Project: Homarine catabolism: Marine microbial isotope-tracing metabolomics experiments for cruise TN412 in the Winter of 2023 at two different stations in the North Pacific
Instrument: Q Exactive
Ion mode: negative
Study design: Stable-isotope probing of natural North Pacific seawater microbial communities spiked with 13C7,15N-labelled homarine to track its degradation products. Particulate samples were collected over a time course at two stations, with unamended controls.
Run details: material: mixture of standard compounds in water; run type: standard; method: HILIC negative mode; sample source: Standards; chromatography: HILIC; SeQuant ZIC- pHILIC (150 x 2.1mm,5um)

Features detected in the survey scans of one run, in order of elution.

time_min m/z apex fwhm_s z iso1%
24.85 184.967 7.3e4 11 - -
24.85 215.068 7.2e4 17 - -
24.85 250.095 7.1e4 7 - -
24.85 196.063 5.4e4 13 - -
24.87 165.077 1.7e5 16 - -
24.87 192.041 1.7e5 20 - -
24.87 195.052 1.5e5 14 - -
24.87 61.998 1.4e5 11 - -
24.87 117.045 1.3e5 10 - -
24.87 141.066 1.3e5 32 - -
24.87 228.089 1.2e5 20 - -
24.87 157.025 1.1e5 15 - -
24.87 248.079 1.0e5 31 - -
24.87 169.025 9.6e4 12 - -
24.87 151.014 9.1e4 33 - -
24.87 131.045 8.7e4 18 - -
24.87 183.052 8.0e4 32 - -
24.87 174.078 7.6e4 7 - -
24.87 237.063 7.5e4 12 - -
24.87 185.056 6.2e4 28 - -
24.87 251.079 5.6e4 18 - -
24.88 209.068 2.0e5 30 - -
24.88 232.084 1.8e5 31 - -
24.88 217.073 1.7e5 32 - -
24.88 220.084 1.4e5 31 - -
24.88 219.088 1.3e5 14 - -
24.88 166.025 1.3e5 31 - -
24.88 206.057 1.2e5 32 - -
24.88 244.084 1.1e5 30 - -
24.88 80.013 1.1e5 17 - -
24.88 215.057 9.8e4 31 - -
24.88 88.039 9.7e4 6 - -
24.88 161.083 9.5e4 22 - -
24.88 239.079 7.6e4 10 - -
24.88 236.079 7.5e4 31 - -
24.88 234.099 6.7e4 8 - -
24.88 256.084 5.8e4 6 - -
24.90 124.039 1.6e5 32 - -
24.90 159.030 1.5e5 25 - -
24.90 128.046 1.5e5 11 - -
24.90 189.041 1.4e5 31 - -
24.90 112.014 1.2e5 31 - -
24.90 117.030 1.2e5 33 - -
24.90 142.061 1.1e5 34 - -
24.90 80.024 1.1e5 18 - -
24.90 203.093 1.1e5 33 - -
24.90 84.044 1.0e5 9 - -
24.90 100.998 7.7e4 22 - -
24.90 255.100 5.3e4 15 - -
24.91 112.051 1.7e5 32 - -
24.91 132.029 9.0e4 10 - -
24.91 160.964 8.3e4 10 - -
24.91 137.071 7.7e4 15 - -
24.91 151.070 7.2e4 6 - -
24.91 194.964 6.4e4 5 - -
24.91 96.996 6.3e4 20 - -
24.91 258.100 5.0e4 7 - -
24.93 198.052 1.2e5 19 - -
24.93 144.029 1.2e5 25 - -
24.93 151.025 1.0e5 33 - -
24.93 119.060 8.8e4 20 - -
24.93 222.915 8.6e4 27 - -
24.93 181.036 8.1e4 21 - -
24.93 192.052 7.3e4 31 - -
24.93 183.067 7.1e4 7 - -
24.94 83.032 1.4e5 12 - -
24.94 109.014 1.1e5 35 - -
24.94 128.009 5.3e4 5 - -
